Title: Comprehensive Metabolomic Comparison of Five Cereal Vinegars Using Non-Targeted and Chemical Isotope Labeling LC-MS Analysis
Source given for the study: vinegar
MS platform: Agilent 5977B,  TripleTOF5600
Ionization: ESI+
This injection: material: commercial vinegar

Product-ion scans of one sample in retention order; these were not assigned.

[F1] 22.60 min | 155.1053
**tall [> 33 %]** 55.0583	55.9350	67.0557	67.9331
**medium [8–33 %]** 51.9427	52.9458	65.0382	81.0671
**short [≤ 8 %]** 70.0654	72.9376	80.9734

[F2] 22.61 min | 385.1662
**tall [> 33 %]** 227.0283	349.1494	367.1464
**medium [8–33 %]** 129.9673	138.9811	181.0334	225.0213	227.0401	237.0196	241.0561	276.9624	283.1169	307.1407	367.1670

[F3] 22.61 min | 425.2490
**tall [> 33 %]** 227.0367	389.1651
**medium [8–33 %]** 72.9411	128.9578	152.9995	181.0299	209.0227	225.0276	228.0368	240.0525	335.2130	338.1539	366.1380	366.1505

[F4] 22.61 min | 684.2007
**tall [> 33 %]** 341.0256	353.2336	429.0877	684.2056
**medium [8–33 %]** 73.0497	221.0837	281.0410	281.0575	341.0061	354.2360	354.2441	355.0634	355.0831	429.1169

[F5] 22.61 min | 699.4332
**tall [> 33 %]** 369.1945	699.4291
**medium [8–33 %]** 211.0646
**short [≤ 8 %]** 229.0797	291.1542	333.1569	333.1837	351.1772	351.1920	351.2042	387.1959

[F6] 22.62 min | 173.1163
**tall [> 33 %]** 67.0565	90.9032	131.9314
**medium [8–33 %]** 55.9367	65.0409	71.0635	88.0166	90.9800	103.0377
**short [≤ 8 %]** 55.0567	76.0222	79.0533	100.9398	109.1017

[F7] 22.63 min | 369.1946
**tall [> 33 %]** 211.0651	333.1741	369.1946
**medium [8–33 %]** 110.9754	181.0524	223.0599	237.0769	239.0573	323.2169	351.1788
**short [≤ 8 %]** 163.0420	238.9976	315.1538	351.1506

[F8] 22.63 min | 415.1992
**tall [> 33 %]** 211.0626	369.1913
**medium [8–33 %]** 240.0661	333.1782	351.1805
**short [≤ 8 %]** 167.0377	181.0559	222.0556	237.0793	239.0593	241.0517	315.1632

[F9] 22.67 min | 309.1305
**tall [> 33 %]** 95.0415	309.1329
**medium [8–33 %]** 79.0557	135.1092

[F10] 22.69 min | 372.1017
**tall [> 33 %]** 73.0478	249.9883	250.9628	251.9658	266.9955	267.9885	268.0038	282.0607	356.0716
**medium [8–33 %]** 74.0475	222.9383	248.9784	281.0511	355.1138

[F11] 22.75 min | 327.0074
**tall [> 33 %]** 98.9850
**medium [8–33 %]** 80.9715	123.0799	152.0581	174.9960	215.0219	227.0919
**short [≤ 8 %]** 77.0364	77.0416	145.0976	153.0621	251.0334

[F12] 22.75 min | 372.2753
**tall [> 33 %]** 251.9671	266.9962	267.9950	356.0667
**medium [8–33 %]** 73.0480	74.0487	129.0525	191.9991	223.9406	248.9883	266.0159	281.0543	282.0564	355.0816

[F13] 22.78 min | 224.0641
**tall [> 33 %]** 192.0009	208.0289
**medium [8–33 %]** 75.0259	96.9335	119.9967	137.9658	163.9669	165.9848	191.0009	207.0368
**short [≤ 8 %]** 73.0496	133.9142	161.9525	176.9745

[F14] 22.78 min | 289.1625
**tall [> 33 %]** 243.1572
**medium [8–33 %]** 128.0654	129.0683	143.0817	172.0883	219.8945	243.1670
**short [≤ 8 %]** 127.8863	128.0703	172.1069	201.1037

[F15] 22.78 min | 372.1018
**tall [> 33 %]** 251.9633	268.0007
**medium [8–33 %]** 73.0489	74.0489	129.0562	149.0532	223.9364	249.9952	250.9641	266.9867	267.0054	281.0500	356.0607	356.0770

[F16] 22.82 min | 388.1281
**tall [> 33 %]** 73.0480	266.9921	355.0655
**medium [8–33 %]** 101.0573	129.0552	149.0428	248.9827	250.9702	265.0184	267.0082	281.0474	371.1162
**short [≤ 8 %]** 240.8367	268.9773

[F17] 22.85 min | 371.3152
**tall [> 33 %]** 73.0483	250.9649	266.9989	355.0668
**medium [8–33 %]** 129.0552	222.9356	248.9850	265.0224	281.0523
**short [≤ 8 %]** 133.0142	147.0632	178.9605	205.0173	206.9947

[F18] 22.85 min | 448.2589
**tall [> 33 %]** 105.0351	117.0698	152.1073	224.0999	385.1860
**medium [8–33 %]** 91.0560	252.0993	385.2034	403.2183
**short [≤ 8 %]** 77.0382	224.1203

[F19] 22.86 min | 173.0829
**tall [> 33 %]** 90.9034	103.0336	131.9293
**medium [8–33 %]** 55.9392	60.9911	62.9858	70.0505	71.0599	129.0356
**short [≤ 8 %]** 71.9268	77.0416	88.0105	131.9965

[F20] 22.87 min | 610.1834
**tall [> 33 %]** 266.9976	355.0687	610.1913
**medium [8–33 %]** 147.0660	221.0818	281.0511	400.9886	415.0152	415.0374
**short [≤ 8 %]** 73.0484	221.0747	221.0881	281.0383	371.1136

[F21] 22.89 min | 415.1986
**tall [> 33 %]** 351.1767	369.1906
**medium [8–33 %]** 195.0720	223.1009	237.0839	251.0966	333.1720	351.1938
**short [≤ 8 %]** 207.0657	221.0783	225.0739	233.0872	241.1120	387.2079

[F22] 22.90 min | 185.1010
**tall [> 33 %]** 56.9672	58.9442	71.9541	84.9602	98.9625
**medium [8–33 %]** 53.9404	55.0265	55.0578	57.9357	68.9661	70.0660	70.9447	110.9677	110.9750

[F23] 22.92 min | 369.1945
**tall [> 33 %]** 237.0774	333.1690	351.1866	369.1898
**medium [8–33 %]** 181.0545	195.0690	211.0679	221.0854	223.0930	225.0849	251.0935	333.1817	351.1631	351.2138

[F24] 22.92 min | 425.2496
**tall [> 33 %]** 353.2302	425.2554
**medium [8–33 %]** 195.1014	220.0422	266.0546	266.0717	271.0659	335.2205	353.2188
**short [≤ 8 %]** 55.9345	222.0376

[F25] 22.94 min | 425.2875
**tall [> 33 %]** 425.2886
**medium [8–33 %]** 335.2055	335.2247	353.2216
**short [≤ 8 %]** 101.9332	195.0944	197.0151	222.0376	253.0456	266.0594	266.0674	353.2389	407.3028

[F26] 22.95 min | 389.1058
**tall [> 33 %]** 267.0072	267.9990	282.0506	356.0639	356.0843
**medium [8–33 %]** 73.0474	74.0489	207.0369	218.1006	235.1209	250.9592	251.9769	281.0542	372.1139

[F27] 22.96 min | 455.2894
**tall [> 33 %]** 455.2902
**medium [8–33 %]** 360.2448	360.2605
**short [≤ 8 %]** 96.0460	121.1035	147.0781	151.0736	157.0990	163.0734	210.1783	261.0516	279.0163	342.2397	427.0521

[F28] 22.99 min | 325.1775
**tall [> 33 %]** 149.0262	150.0252	202.0496	242.7933
**medium [8–33 %]** 238.0416

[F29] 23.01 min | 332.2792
**tall [> 33 %]** 60.0510	79.0582	98.9882	127.0067	140.9159	223.0627	254.8738	268.1714	288.1670	314.0320
**medium [8–33 %]** 60.0464	185.8828	314.2709

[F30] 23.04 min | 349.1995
**tall [> 33 %]** 278.2202	296.2310
**medium [8–33 %]** 55.0592	91.0559	142.1288	149.0249	289.0507
**short [≤ 8 %]** 95.0875

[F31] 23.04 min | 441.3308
**tall [> 33 %]** 361.2837	369.1969	423.3217
**medium [8–33 %]** 72.0861

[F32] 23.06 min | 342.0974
**tall [> 33 %]** 342.0995
**medium [8–33 %]** 92.0590	301.0777	301.1205
**short [≤ 8 %]** 56.9715	91.0523	152.0520	259.8264

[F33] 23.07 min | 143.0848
**tall [> 33 %]** 60.9866	71.9516	84.9591	128.0627
**medium [8–33 %]** 55.0598	55.9353	57.9424	59.0542	59.9315	60.9934	127.0505
**short [≤ 8 %]** 55.0180	55.9610	56.9460

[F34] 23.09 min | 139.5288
**tall [> 33 %]** 115.0532
**medium [8–33 %]** 53.0460	54.9485	55.0593	56.9675	65.0384	98.9644	98.9736
**short [≤ 8 %]** 55.9662	69.0379	70.0677	91.0591

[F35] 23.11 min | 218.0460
**tall [> 33 %]** 200.1277
**medium [8–33 %]** 84.0815	128.1068	156.1025	182.1173
**short [≤ 8 %]** 55.0580	67.0562	70.0670	110.0988	117.9299	126.0870	152.0647	152.1072	176.0684

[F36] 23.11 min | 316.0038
**tall [> 33 %]** 141.0706	142.0789	169.0669	170.0743
**medium [8–33 %]** 198.0664	214.9219
**short [≤ 8 %]** 115.0541	143.0886	145.1096

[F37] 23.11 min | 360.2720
**tall [> 33 %]** 343.2410
**medium [8–33 %]** 70.0647	77.0441	130.0758	175.0751	176.0739	184.0672	201.0889	202.0968	244.1840	261.1806	272.1673	279.2097	289.1827

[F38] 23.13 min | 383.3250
**tall [> 33 %]** 348.2874	365.3115
**medium [8–33 %]** 72.0839
**short [≤ 8 %]** 93.0708	107.0834	140.9158	303.2537	337.2105	383.3253

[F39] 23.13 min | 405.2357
**tall [> 33 %]** 351.1848	369.2010
**medium [8–33 %]** 86.0987	120.0768	237.0770	253.1646	278.2190
**short [≤ 8 %]** 57.0696	200.1105	214.9142	235.0550

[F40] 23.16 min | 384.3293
**tall [> 33 %]** 349.3002	366.3240
**medium [8–33 %]** 72.0810	115.9543	227.0406	254.0634	266.0518	284.0687	349.2748
**short [≤ 8 %]** 55.9358	73.0859	138.9899	222.0238	267.0818

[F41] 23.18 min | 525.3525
**tall [> 33 %]** 441.3049	441.3242	507.3474
**medium [8–33 %]** 150.0917	151.0747	163.0715	261.0391	319.9721	344.2626	471.3073	489.3312
**short [≤ 8 %]** 180.1062	200.1064

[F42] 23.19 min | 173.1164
**tall [> 33 %]** 90.9026	131.9282
**medium [8–33 %]** 55.9361	56.9479	62.9833	70.0589	71.9308	72.9352	76.0242	88.0111	90.9757
**short [≤ 8 %]** 67.0566	71.0600

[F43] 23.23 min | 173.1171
**tall [> 33 %]** 76.0234	90.9040	131.9256
**medium [8–33 %]** 55.9373	62.9868	69.0443	71.0632	88.0163	103.0358	129.0341	158.0752
**short [≤ 8 %]** 56.9430	105.9350	131.9942

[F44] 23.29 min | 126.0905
**tall [> 33 %]** 71.9532	80.0529	84.9588
**medium [8–33 %]** 55.9348	55.9583
**short [≤ 8 %]** 53.0469	56.9656	56.9725	81.9572

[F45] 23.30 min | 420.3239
**tall [> 33 %]** 267.1892
**medium [8–33 %]** 67.0533	79.0561	109.1042	149.0247	149.1342	151.1129	155.1053	164.1069	195.1357	277.2135	349.2742	349.2882	367.2800

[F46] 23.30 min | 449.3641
**tall [> 33 %]** 431.3259
**medium [8–33 %]** 344.2575
**short [≤ 8 %]** 147.1165	431.3037

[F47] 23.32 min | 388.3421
**tall [> 33 %]** 266.9989	355.0729
**medium [8–33 %]** 73.0486	101.0591	111.0460	111.0808	133.0086	248.9896	250.9651	250.9774	265.0179	281.0504	307.2684	371.1070

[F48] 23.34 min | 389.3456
**tall [> 33 %]** 267.9980	356.0629
**medium [8–33 %]** 73.0459	147.0669	250.9658	251.9707	266.9871	267.0037	282.0607	308.2637
**short [≤ 8 %]** 73.0535	111.0798	112.0830	129.0565

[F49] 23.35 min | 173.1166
**tall [> 33 %]** 90.9047
**medium [8–33 %]** 55.9369	72.9418	88.0111
**short [≤ 8 %]** 55.9440	62.9892	69.0449	70.0544	71.0647	76.0231	77.0373	103.0326

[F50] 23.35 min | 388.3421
**tall [> 33 %]** 250.9640	266.9994	355.0718
**medium [8–33 %]** 73.0480	111.0748	147.0632	265.0063	281.0505	307.2610	371.0943	371.1166
**short [≤ 8 %]** 129.0565	248.9925	307.2707

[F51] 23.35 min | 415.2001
**tall [> 33 %]** 211.0632	369.1929
**medium [8–33 %]** 181.0567	240.0667	333.1648	333.1832
**short [≤ 8 %]** 165.0611	195.0786	197.0805	223.1103	251.0867	315.1642	351.1822	351.1958

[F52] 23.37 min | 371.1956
**tall [> 33 %]** 250.9684	266.9995	355.0722
**medium [8–33 %]** 73.0488	222.9364	248.9866	265.0192	281.0500
**short [≤ 8 %]** 129.0566	133.0118	178.9640	207.0363	268.9745	285.0126

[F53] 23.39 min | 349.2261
**tall [> 33 %]** 91.0565	109.0974	155.1072	156.1090	240.1815	278.2014	296.2177
**short [≤ 8 %]** 67.0565	110.0981

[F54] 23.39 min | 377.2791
**tall [> 33 %]** 201.0937	215.1069	271.1845	342.2394	359.2518
**medium [8–33 %]** 131.0490	145.0646	147.0828	175.0755	181.0612	231.0897	237.0249	359.2347
**short [≤ 8 %]** 154.0810

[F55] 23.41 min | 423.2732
**tall [> 33 %]** 105.0711	121.0981	145.1037	175.0895	227.0176	261.2261	279.2309	280.2353	363.2618	387.1678
**medium [8–33 %]** 217.0484	298.2511	335.2057	335.2264

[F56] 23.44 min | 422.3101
**tall [> 33 %]** 279.2345	297.2333
**medium [8–33 %]** 67.0518	79.0517	81.0678	127.0705	131.0900	149.0194	297.2450	404.1809
**short [≤ 8 %]** 93.0746	95.0872	243.2198

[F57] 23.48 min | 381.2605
**tall [> 33 %]** 381.2590
**medium [8–33 %]** 363.2924
**short [≤ 8 %]** 72.0799	72.0877	155.0731	247.2067

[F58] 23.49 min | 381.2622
**tall [> 33 %]** 381.2574
**medium [8–33 %]** 346.2743	363.2931
**short [≤ 8 %]** 71.0641	72.0843	93.0692	107.0841	113.0599	149.0994	154.0782	229.1968	249.1845	254.1814	364.2907

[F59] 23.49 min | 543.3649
**tall [> 33 %]** 346.2601	453.2981	459.3131	471.3304
**medium [8–33 %]** 151.0833	163.0787	471.3023	489.3131	489.3383	489.3568	507.0783	525.3414	525.3657
**short [≤ 8 %]** 441.3254

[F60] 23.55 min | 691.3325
**tall [> 33 %]** 645.3002	645.3328
**medium [8–33 %]** 589.3002
**short [≤ 8 %]** 240.0893	264.1059	504.2508	645.2653

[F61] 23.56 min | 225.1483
**tall [> 33 %]** 192.9967	209.0300
**medium [8–33 %]** 134.9217	209.0051
**short [≤ 8 %]** 51.0287	105.0710	164.9629	166.9792

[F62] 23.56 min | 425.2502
**tall [> 33 %]** 195.1041	335.2303	365.1888

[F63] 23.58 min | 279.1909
**tall [> 33 %]** 149.0227
**medium [8–33 %]** 121.0275	201.0468
**short [≤ 8 %]** 57.0736	65.0411	93.0336	173.0518

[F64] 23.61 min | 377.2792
**tall [> 33 %]** 145.0599	359.2649
**medium [8–33 %]** 129.0677	131.0804	147.0796	149.0189	175.0689	193.1036	201.0968	342.2228	342.2505
**short [≤ 8 %]** 117.0747	169.0986	271.1704

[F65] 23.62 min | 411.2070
**tall [> 33 %]** 333.1780
**medium [8–33 %]** 333.1569	351.1859
**short [≤ 8 %]** 233.0955	237.0753	237.0888	311.1652	351.2018

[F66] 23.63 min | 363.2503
**tall [> 33 %]** 363.2513
**medium [8–33 %]** 217.0555	261.0561
**short [≤ 8 %]** 91.0496	111.0062	113.0331	160.9922	261.0321

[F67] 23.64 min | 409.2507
**tall [> 33 %]** 126.9481	261.0298	363.1273
**medium [8–33 %]** 110.9735

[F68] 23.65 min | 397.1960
**tall [> 33 %]** 379.2987	397.2009
**medium [8–33 %]** 332.2535	361.2722	361.2934
**short [≤ 8 %]** 69.0721	109.0632	145.1036	156.8868	165.0890	292.2276	315.1596	337.2368	351.1991

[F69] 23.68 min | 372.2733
**tall [> 33 %]** 73.0479	250.9700	251.9664	267.0001	267.9992	282.0546	356.0736
**medium [8–33 %]** 74.0485	148.0690	178.9659	206.9935	248.9848	249.9824	266.0240

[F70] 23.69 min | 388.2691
**tall [> 33 %]** 266.9997	355.0719
**medium [8–33 %]** 73.0482	129.0538	195.1391	248.9879	250.9675	275.1993	281.0521	371.0945
**short [≤ 8 %]** 111.0438	275.2112	339.0294	371.1116

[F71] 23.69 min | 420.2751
**tall [> 33 %]** 149.0237	150.0322	277.2225
**medium [8–33 %]** 67.0590	95.0855	155.1140	171.1381	179.1443	277.2097
**short [≤ 8 %]** 57.0684	83.0848	93.0712	249.2311	275.2162

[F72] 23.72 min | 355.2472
**tall [> 33 %]** 91.0578	177.1257	222.9391	250.9666	267.0006	277.2073	295.2351
**medium [8–33 %]** 95.0868	105.0666	133.0985	151.1060	165.0727	241.1936	250.9743

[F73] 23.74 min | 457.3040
**tall [> 33 %]** 333.1752	457.3057
**medium [8–33 %]** 344.2516	411.2022
**short [≤ 8 %]** 148.0768	204.0960	206.1171	245.1951	315.1723	344.2256	344.2849	351.1887	362.2715	439.3092

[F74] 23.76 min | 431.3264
**tall [> 33 %]** 142.1166	143.0835	163.0708	344.2475	344.2617
**medium [8–33 %]** 79.0601	107.0490	124.1068	131.0853	142.1267	151.0713	171.1197	172.1070	245.1884

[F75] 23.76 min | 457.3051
**tall [> 33 %]** 411.2151	457.3068
**medium [8–33 %]** 333.1592	333.1775	344.2479	351.1794
**short [≤ 8 %]** 212.1158	225.0825	305.1785

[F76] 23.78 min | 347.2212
**tall [> 33 %]** 55.0594	69.0478	79.0589	139.1147	155.1091	165.0790	172.8641	221.0397	240.9112	294.2152	329.2039
**medium [8–33 %]** 109.1015	118.9212	301.1706

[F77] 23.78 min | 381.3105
**tall [> 33 %]** 248.9672	252.1852	252.2021	269.2193	269.2333	345.2835	346.2643	363.2973
**medium [8–33 %]** 72.0819	72.0903

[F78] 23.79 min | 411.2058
**tall [> 33 %]** 333.1766	351.1777	411.2095
**medium [8–33 %]** 237.0844
**short [≤ 8 %]** 110.9802	333.1542

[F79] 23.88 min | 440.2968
**tall [> 33 %]** 440.3033
**medium [8–33 %]** 116.0706	144.0974	344.2525	345.2521	345.2636
**short [≤ 8 %]** 70.0706	86.0986

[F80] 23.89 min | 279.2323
**tall [> 33 %]** 149.0225
**medium [8–33 %]** 121.0287	201.0451
**short [≤ 8 %]** 65.0405	93.0321	171.0364	173.0522

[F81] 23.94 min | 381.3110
**tall [> 33 %]** 346.2741	363.2970
**medium [8–33 %]** 163.0740	275.2044	292.2269	381.3054
**short [≤ 8 %]** 69.0702	72.0827	135.0784	151.0750	165.0876	229.1922	247.2051	257.1910

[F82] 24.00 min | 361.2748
**tall [> 33 %]** 273.1622	344.2413	361.2753
**medium [8–33 %]** 131.0942	133.0941	145.0577	146.0708	153.0648	158.9902	159.0801	174.0974	202.0947	216.1355	272.1793

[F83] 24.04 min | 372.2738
**tall [> 33 %]** 251.9673	266.9980	267.9990	356.0716
**medium [8–33 %]** 73.0486	74.0494	249.9909	250.9710	266.0181	282.0539
**short [≤ 8 %]** 222.9336	223.9347	265.0146	281.0518

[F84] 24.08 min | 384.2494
**tall [> 33 %]** 157.0975	225.1556
**medium [8–33 %]** 86.0971	222.8352	240.0434	303.2227	325.0000	338.2269	349.2868	366.3163
**short [≤ 8 %]** 69.0747	82.0704	141.0984

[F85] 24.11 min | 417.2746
**tall [> 33 %]** 147.0823	173.0952	269.1153	271.1716	385.0838
**medium [8–33 %]** 128.0628	159.0819

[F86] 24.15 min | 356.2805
**tall [> 33 %]** 133.0947	161.0933	251.9621	268.0059	293.2204
**medium [8–33 %]** 73.0299	73.0459	111.0811	119.0896	158.9358	159.1253	239.1782	250.9611	283.1768

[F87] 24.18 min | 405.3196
**tall [> 33 %]** 279.2245
**medium [8–33 %]** 55.0566	67.0599	81.0723	113.0983	133.1030	135.1156	237.1843	243.2067	261.2259	306.2516	369.3186
**short [≤ 8 %]** 91.0563	149.1338

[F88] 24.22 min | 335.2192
**tall [> 33 %]** 179.1060	335.2233
**medium [8–33 %]** 109.1060	151.1051
**short [≤ 8 %]** 84.9605

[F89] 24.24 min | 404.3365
**tall [> 33 %]** 109.0684	261.0394	305.2467	341.2763
**medium [8–33 %]** 213.1538	305.2669	323.2594
**short [≤ 8 %]** 95.0847	109.0978	209.2009	235.0504

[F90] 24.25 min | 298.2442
**tall [> 33 %]** 249.9836	266.0122	282.0462
**medium [8–33 %]** 73.0474	84.9663	190.9884	191.0060	191.9961	208.0387	265.0169
**short [≤ 8 %]** 74.9299	206.0045	256.9882

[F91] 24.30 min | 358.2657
**tall [> 33 %]** 341.0872
**medium [8–33 %]** 81.0717	95.0476
**short [≤ 8 %]** 228.0946	341.1205
